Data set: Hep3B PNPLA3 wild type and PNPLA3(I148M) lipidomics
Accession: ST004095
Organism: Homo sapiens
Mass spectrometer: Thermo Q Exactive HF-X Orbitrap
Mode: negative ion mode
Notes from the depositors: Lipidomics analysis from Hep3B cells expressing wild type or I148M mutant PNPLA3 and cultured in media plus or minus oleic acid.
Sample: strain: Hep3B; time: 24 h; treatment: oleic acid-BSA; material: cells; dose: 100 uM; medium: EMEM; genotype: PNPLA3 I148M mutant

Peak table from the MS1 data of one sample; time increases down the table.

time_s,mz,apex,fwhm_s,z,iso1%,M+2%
603,876.5001,7.5e4,9,1,62,-
603,995.5075,5.3e4,5,-,-,-
603,936.5206,4.6e4,14,-,-,-
604,830.4950,2.5e5,8,-,-,-
604,862.5561,1.5e5,13,1,59,-
604,927.5222,1.4e5,6,1,53,-
604,868.5319,1.4e5,16,1,48,-
604,780.4798,1.2e5,10,1,56,-
604,529.3899,8.8e4,8,-,-,-
604,966.4699,5.2e4,7,-,-,-
604,848.4676,4.7e4,7,-,-,-
605,759.5624,3.2e5,13,-,-,-
605,820.5136,1.4e5,12,-,-,-
605,730.5478,1.4e5,9,1,52,-
605,898.4824,1.1e5,10,1,44,-
605,242.1759,6.0e4,21,-,-,-
605,264.9343,4.5e4,16,-,-,-
605,744.5977,4.3e4,6,-,-,-
605,735.4872,3.7e4,15,-,-,-
606,785.5350,6.6e4,9,-,-,-
606,892.4664,6.6e4,7,-,-,-
606,830.5948,6.5e4,14,-,-,-
606,462.3225,5.2e4,5,-,-,-
606,782.5342,4.9e4,8,-,-,-
607,769.5028,1.6e5,5,-,-,-
607,879.5793,5.5e4,5,-,-,-
607,359.0707,4.3e4,14,-,-,-
607,304.9139,4.3e4,14,-,-,-
608,760.5675,1.5e5,13,1,29,-
608,960.5200,1.0e5,14,1,59,-
608,484.9995,9.8e4,28,-,-,-
608,954.5013,4.9e4,10,-,-,-
608,1064.6943,4.8e4,9,-,-,-
608,884.4899,4.1e4,9,-,-,-
609,764.5197,2.0e5,10,-,-,-
609,1204.6425,1.3e5,8,1,59,-
609,1058.6401,8.9e4,7,1,72,71
610,807.5024,1.5e5,7,-,-,-
610,812.5236,7.1e4,9,-,-,-
610,1848.2094,6.6e4,3,1,69,-
610,804.5746,5.4e4,10,-,-,-
610,299.2591,5.3e4,14,-,-,-
610,1152.6257,4.8e4,7,-,-,-
610,285.2071,4.8e4,6,-,-,-
610,878.5771,1.2e5,12,-,-,-
610,1063.6902,6.5e4,11,-,-,-
610,901.5429,4.9e4,4,-,-,-
611,892.5324,3.1e5,14,1,55,-
611,242.9432,1.1e5,41,-,-,-
611,813.4908,3.9e4,11,-,-,-
612,721.5031,1.1e5,6,-,-,-
612,316.9475,4.9e4,17,-,-,-
612,645.1506,4.4e4,8,-,-,-
612,426.4035,3.9e4,14,-,-,-
613,795.5188,3.4e5,12,1,51,-
613,853.5697,2.6e5,11,-,-,-
613,895.5336,1.2e5,6,-,-,-
613,788.5187,6.4e4,8,-,-,-
613,310.9309,5.6e4,17,-,-,-
614,871.5340,2.2e5,7,1,65,-
614,894.5400,6.1e4,12,-,-,-
615,872.4675,1.6e5,7,1,50,-
615,838.5406,7.4e4,7,-,-,-
615,791.5433,7.1e4,15,-,-,-
615,203.0596,6.2e4,20,-,-,-
615,737.4564,5.6e4,3,-,-,-
616,918.5479,3.0e5,12,1,54,20
616,986.5346,1.1e5,17,1,53,-
616,329.0324,1.0e5,37,-,-,-
616,730.6529,4.9e4,5,-,-,-
616,980.5166,4.3e4,6,-,-,-
617,821.5313,1.9e5,9,-,-,-
617,822.5300,1.8e5,18,-,-,-
617,940.4547,7.6e4,6,-,-,-
617,896.5428,7.2e4,8,1,77,-
618,866.4496,7.8e4,5,-,-,-
618,595.3255,6.3e4,23,-,-,-
618,1542.0557,5.1e4,7,-,-,-
619,212.9787,3.4e5,115,-,-,-
619,847.5497,2.7e5,9,-,-,-
619,674.4761,9.9e4,17,-,-,-
619,644.4653,9.4e4,10,-,-,-
619,1568.0679,7.9e4,8,-,-,-
620,720.5902,2.3e5,15,-,-,-
620,876.4942,8.4e4,10,-,-,-
620,462.3228,6.7e4,11,-,-,-
621,892.4659,1.9e5,6,1,46,-
621,736.5854,1.0e5,9,-,-,-
621,551.4795,7.0e4,23,-,-,-
621,619.4664,6.7e4,24,-,-,-
621,1028.4410,5.8e4,6,-,-,-
622,748.6121,1.5e5,15,-,-,-
622,960.4540,1.4e5,6,-,-,-
622,694.4821,1.0e5,5,-,-,-
622,762.1147,9.2e4,5,-,-,-
622,730.6572,7.8e4,14,-,-,-
622,722.5877,7.4e4,16,-,-,-
622,762.8852,6.6e4,6,-,-,-
623,1094.6841,3.7e5,9,1,57,30
623,898.4824,2.9e5,8,1,54,-
623,813.5500,2.0e5,12,-,-,-
623,763.6007,1.8e5,15,-,-,-
623,1526.0183,1.3e5,4,1,94,-
623,708.5184,1.1e5,13,-,-,-
623,720.4837,1.0e5,9,-,-,-
623,239.0921,7.6e4,26,-,-,-
623,227.0920,6.7e4,13,-,-,-
624,800.6086,3.1e5,15,-,-,-
624,686.4768,1.6e5,11,-,-,-
624,966.4700,1.1e5,12,1,63,-
624,715.6127,8.2e4,19,-,-,-
624,297.1620,8.0e4,30,-,-,-
624,747.4796,7.7e4,5,-,-,-
625,735.5811,1.6e5,24,-,-,-
625,207.0882,9.1e4,20,-,-,-
625,877.5789,9.1e4,14,-,-,-
625,702.5074,9.0e4,13,1,60,-
625,1273.7624,6.4e4,4,-,-,-
626,721.5854,1.8e5,14,-,-,-
626,815.6509,1.6e5,13,1,48,-
626,571.4690,1.3e5,8,-,-,-
626,846.5300,9.6e4,9,-,-,-
626,1019.5095,7.6e4,4,-,-,-
627,724.4930,3.0e5,8,1,45,-
627,951.5228,2.0e5,6,1,54,-
627,508.4735,1.7e5,8,-,-,-
627,727.5999,1.4e5,17,1,60,-
627,236.9297,5.8e4,9,-,-,-
627,310.9309,4.8e4,7,-,-,-
628,839.5636,2.7e5,12,-,-,-
628,760.5578,2.1e5,7,1,48,-
628,700.4917,1.6e5,19,1,47,-
628,714.5534,8.0e4,5,-,-,-
628,860.6114,1.6e5,4,1,62,-
628,736.5839,1.1e5,6,-,-,-
628,752.5391,9.6e4,8,-,-,-
628,780.6434,7.2e4,5,-,-,-
628,1458.1490,5.4e4,5,-,-,-
629,859.5866,2.5e5,14,-,-,-
629,1021.5232,1.3e5,4,-,-,-
629,974.6036,9.4e4,4,-,-,-
630,271.0158,1.5e5,9,-,-,-
630,344.9789,8.3e4,38,-,-,-
630,248.9525,7.1e4,15,-,-,-
630,509.4937,4.9e4,10,-,-,-
631,823.6238,1.8e5,12,1,65,-
631,977.4953,1.1e5,8,-,-,-
631,221.1543,1.0e5,5,-,-,-
632,909.5071,2.7e5,5,1,61,-
632,811.5823,2.3e5,17,1,43,-
632,795.5874,2.1e5,15,1,59,-
632,849.5647,1.7e5,6,-,-,-
632,214.1345,1.6e5,125,-,-,-
632,903.4919,1.5e5,8,1,55,-
632,860.5881,1.4e5,4,-,-,-
632,744.5969,8.3e4,6,-,-,-
632,210.8836,5.7e4,8,-,-,-
633,770.5747,1.8e5,13,-,-,-
633,397.3683,1.3e5,14,-,-,-
633,767.3000,9.9e4,6,-,-,-
633,294.1792,9.6e4,22,-,-,-
633,1548.0739,8.9e4,6,1,108,-
635,214.4167,2.7e5,10,-,-,-
635,1544.0846,1.4e5,4,-,-,-
635,779.8435,1.2e5,6,-,-,-
635,236.1051,8.0e4,31,-,-,-
635,831.6462,7.8e4,9,-,-,-
635,746.4988,3.0e5,13,-,-,-
636,747.9250,2.7e5,9,-,-,-
636,1586.1042,1.5e5,9,-,-,-
636,794.5564,1.2e5,14,-,-,-
637,747.1873,3.6e5,10,1,49,-
637,1519.1217,3.0e5,9,1,70,-
637,747.9610,2.1e5,8,1,57,-
637,764.5553,1.7e5,10,-,-,-
637,831.5276,1.7e5,7,-,-,-
637,302.8282,1.1e5,9,-,-,-
637,484.9991,1.0e5,13,-,-,-
638,741.6456,3.5e5,7,-,-,-
638,748.4891,2.9e5,7,-,-,-
638,742.6345,2.1e5,7,-,-,-
638,861.5457,2.1e5,19,1,86,-
638,425.3998,1.6e5,12,-,-,-
638,302.8318,1.2e5,17,-,-,-
638,688.4944,1.1e5,11,-,-,-
639,737.5373,2.4e5,13,1,66,-
639,754.5741,1.7e5,4,-,-,-
639,1587.1091,1.2e5,10,-,-,-
640,1518.1186,3.4e5,10,-,-,-
640,945.5098,1.5e5,13,-,-,-
640,244.9851,1.3e5,11,-,-,-
641,772.5143,2.0e5,12,-,-,-
641,570.4650,1.2e5,6,-,-,-
642,534.4883,3.3e5,11,1,40,-
642,1025.2535,9.9e4,4,-,-,-
642,294.1791,7.3e4,5,-,-,-
642,527.3379,5.5e4,5,-,-,-
643,482.3348,1.0e5,7,-,-,-
643,1027.2533,9.2e4,13,-,-,-
644,597.4846,1.6e5,7,-,-,-
644,666.5320,1.3e5,3,-,-,-
644,795.5874,9.7e4,9,-,-,-
644,770.5754,9.1e4,7,-,-,-
644,823.6239,6.8e4,5,-,-,-
644,269.1312,6.0e4,5,-,-,-
644,212.8814,5.6e4,5,-,-,-
645,473.2825,3.4e5,14,1,29,-
645,918.5482,3.4e5,9,1,51,-
645,815.6496,3.3e5,8,1,50,-
645,1553.1244,1.5e5,12,1,108,-
645,859.5850,8.6e4,3,-,-,-
646,720.5903,2.0e5,11,-,-,-
646,796.5141,2.0e5,11,-,-,-
646,977.7657,1.6e5,5,1,42,-
646,721.5860,1.5e5,10,-,-,-
646,297.1622,1.4e5,13,-,-,-
646,820.5706,1.4e5,20,-,-,-
646,453.4310,1.3e5,38,-,-,-
646,771.5181,1.1e5,5,-,-,-
646,267.0097,9.5e4,10,-,-,-
646,210.8835,9.4e4,11,-,-,-
646,849.5657,9.3e4,4,-,-,-
646,699.6157,9.2e4,11,-,-,-
646,761.6047,8.4e4,9,-,-,-
646,730.6568,7.7e4,8,-,-,-
646,730.5806,7.3e4,6,-,-,-
646,299.2590,6.0e4,6,-,-,-
646,221.1543,4.9e4,5,-,-,-
647,722.6167,2.9e5,11,-,-,-
647,701.5839,2.6e5,8,-,-,-
647,735.5817,2.0e5,11,1,46,42
647,455.4106,1.9e5,11,-,-,-
647,727.6002,1.7e5,6,-,-,-
647,483.4415,1.5e5,9,-,-,-
647,481.4623,1.4e5,13,-,-,-
647,232.9862,1.4e5,8,-,-,-
647,504.3541,1.1e5,8,-,-,-
648,475.3598,3.6e5,7,1,30,-
648,473.3440,3.5e5,6,1,31,-
648,733.5016,3.0e5,7,-,-,-
648,859.5350,2.8e5,12,1,79,-
648,433.3297,2.7e5,5,1,33,-
648,325.1840,2.6e5,9,-,-,-
648,1453.0951,2.0e5,8,1,76,-
648,485.2728,2.0e5,6,-,-,-
648,299.9190,2.0e5,6,-,-,-
648,425.3999,1.7e5,19,-,-,-
648,797.5330,1.7e5,6,1,63,-
648,242.9433,1.6e5,16,-,-,-
648,711.6529,1.5e5,20,-,-,-
648,517.2623,1.4e5,5,-,-,-
648,553.3374,1.3e5,8,-,-,-
648,1070.6845,1.2e5,8,1,81,-
648,914.5759,1.2e5,6,1,61,-
648,545.3465,1.1e5,6,-,-,-
648,736.4947,1.0e5,10,-,-,-
648,315.2539,9.8e4,12,-,-,-
648,519.3471,9.7e4,7,-,-,-
648,297.2434,7.6e4,12,-,-,-
648,316.9475,6.9e4,5,-,-,-
649,531.3498,3.4e5,7,-,-,-
649,511.3259,2.8e5,5,1,52,-
649,761.5310,2.6e5,6,-,-,-
649,439.4154,2.1e5,10,-,-,-
649,206.9722,1.5e5,9,-,-,-
649,225.8969,1.2e5,4,-,-,-
649,411.3479,1.1e5,4,-,-,-
649,285.9086,1.1e5,8,-,-,-
649,329.2332,1.1e5,10,-,-,-
649,256.9550,9.2e4,5,-,-,-
649,472.3479,9.1e4,5,-,-,-
649,701.4969,6.4e4,10,-,-,-
649,503.3714,5.7e4,8,-,-,-
650,781.6315,3.1e5,9,-,-,-
650,501.2676,1.9e5,7,-,-,-
650,264.9342,1.8e5,11,-,-,-
650,743.5948,1.5e5,16,-,-,-
650,339.1997,1.5e5,7,-,-,-
650,1582.1063,1.3e5,8,-,-,-
650,1556.0907,1.1e5,4,-,-,-
650,486.2768,1.1e5,6,-,-,-
650,265.1478,1.1e5,7,-,-,-
650,233.9302,9.7e4,12,-,-,-
650,748.5282,8.9e4,4,-,-,-
650,579.3135,8.5e4,4,-,-,-
650,313.2382,8.3e4,12,-,-,-
650,851.6327,7.7e4,10,-,-,-
650,530.3536,7.6e4,5,-,-,-
650,478.3552,7.2e4,4,-,-,-
650,311.2227,6.4e4,10,-,-,-
650,743.6316,6.0e4,6,-,-,-
651,734.5359,2.6e5,5,1,60,-
651,479.3512,2.2e5,9,1,41,-
651,1456.0560,2.0e5,7,1,118,61
651,297.1529,1.3e5,8,-,-,-
651,411.3842,1.1e5,11,-,-,-
651,722.5869,8.6e4,7,-,-,-
651,469.4264,7.5e4,7,-,-,-
651,283.1914,7.3e4,8,-,-,-
651,285.2071,6.8e4,8,-,-,-
651,215.0920,5.9e4,7,-,-,-
651,830.5988,2.7e5,5,1,38,-
651,606.5106,1.9e5,6,-,-,-
651,864.5553,1.9e5,6,-,-,-
651,467.4469,1.3e5,8,-,-,-
651,1466.0754,1.2e5,8,-,-,-
651,709.4814,1.0e5,7,-,-,-
651,715.6125,8.2e4,9,-,-,-
651,495.4780,6.0e4,9,-,-,-
652,691.5116,3.3e5,12,1,22,-
652,723.6215,1.5e5,13,-,-,-
652,1447.1236,1.4e5,5,-,-,-
652,1583.1088,1.4e5,8,-,-,-
652,754.5421,1.4e5,12,-,-,-
652,850.6309,1.2e5,12,-,-,-
653,674.4985,2.7e5,4,-,-,-
653,1595.0879,2.2e5,7,-,-,-
653,769.5710,2.2e5,4,-,-,-
653,898.4824,2.2e5,5,-,-,-
653,831.6469,1.5e5,12,-,-,-
653,886.5053,1.4e5,9,-,-,-
653,756.4103,1.2e5,7,-,-,-
653,768.6806,1.0e5,7,-,-,-
653,808.5502,1.0e5,10,-,-,-
653,294.1791,8.6e4,4,-,-,-
654,481.3323,2.6e5,5,-,-,-
654,944.5627,1.9e5,10,-,-,-
654,244.9852,1.1e5,6,-,-,-
655,766.5203,2.4e5,12,1,54,-
655,762.5739,1.5e5,6,-,-,-
656,212.9788,2.3e5,15,-,-,-
656,832.5039,1.8e5,9,-,-,-
656,912.5207,1.2e5,6,-,-,-
657,1552.0374,3.7e5,6,1,93,-
657,214.1345,1.5e5,17,-,-,-
658,735.4973,1.3e5,4,-,-,-
659,214.4154,3.3e5,5,-,-,-
659,1482.0740,3.3e5,8,1,75,-
659,713.5607,2.7e5,9,1,46,-
659,1588.0546,1.9e5,10,-,-,-
659,1491.0879,1.7e5,8,1,111,-
659,795.0138,3.4e5,7,-,-,-
659,924.4982,1.6e5,4,-,-,-
659,834.5287,1.6e5,8,-,-,-
659,796.0313,1.5e5,5,-,-,-
659,1479.1085,1.5e5,10,-,-,-
660,918.4814,3.6e5,10,1,63,-
660,789.4596,2.8e5,5,-,-,-
660,776.9322,2.5e5,4,-,-,-
660,789.1110,1.8e5,7,-,-,-
661,774.5418,1.3e5,4,-,-,-
662,1589.0591,1.8e5,8,-,-,-
662,302.8325,1.5e5,6,-,-,-
663,720.4980,3.3e5,10,1,53,-
663,782.1124,3.1e5,7,-,-,-
664,685.4814,3.2e5,25,1,51,-
664,1570.0817,2.9e5,6,1,96,-
664,793.5357,2.4e5,11,-,-,-
665,1576.0751,2.0e5,10,1,107,-
665,801.5516,1.6e5,4,-,-,-
665,833.5281,1.2e5,9,-,-,-
666,906.5021,2.8e5,13,1,57,-
666,777.9434,2.1e5,5,-,-,-
666,782.9296,1.6e5,6,-,-,-
666,890.5258,1.5e5,7,-,-,-
666,746.5127,2.6e5,7,-,-,-
666,771.2691,1.6e5,10,-,-,-
666,206.6402,8.3e4,7,-,-,-
667,782.8868,3.5e5,10,-,-,-
667,1608.1195,1.8e5,6,-,-,-
667,783.9052,1.7e5,10,-,-,-
668,1420.0418,2.2e5,7,-,-,-
668,912.5211,2.1e5,10,-,-,-
668,782.5332,2.0e5,4,-,-,-
669,249.9777,2.0e5,17,-,-,-
669,1634.1370,1.3e5,5,-,-,-
669,222.8775,1.0e5,7,-,-,-
670,758.5341,3.4e5,8,-,-,-
670,248.9728,1.6e5,23,-,-,-
673,873.5503,2.1e5,10,-,-,-
673,1566.0690,1.7e5,6,-,-,-
673,787.5494,3.6e5,8,-,-,-
673,1447.0564,2.3e5,6,-,-,-
673,711.4967,2.2e5,9,-,-,-
674,857.5149,1.8e5,6,-,-,-
675,809.2282,2.5e5,17,-,-,-
675,744.5461,2.4e5,10,-,-,-
675,795.9756,2.2e5,20,-,-,-
675,932.5177,1.9e5,16,-,-,-
675,747.6045,1.5e5,3,-,-,-
676,1546.0833,3.4e5,10,1,95,-
676,1669.1262,2.7e5,8,1,76,-
676,200.6400,2.0e5,18,-,-,-
676,200.6448,1.8e5,16,-,-,-
677,1592.0883,3.6e5,7,-,-,-
678,1478.0213,3.4e5,4,-,-,-
678,689.5604,2.8e5,9,-,-,-
678,522.4894,2.1e5,7,-,-,-
678,1446.0522,1.8e5,10,-,-,-
679,701.5846,1.4e5,8,-,-,-
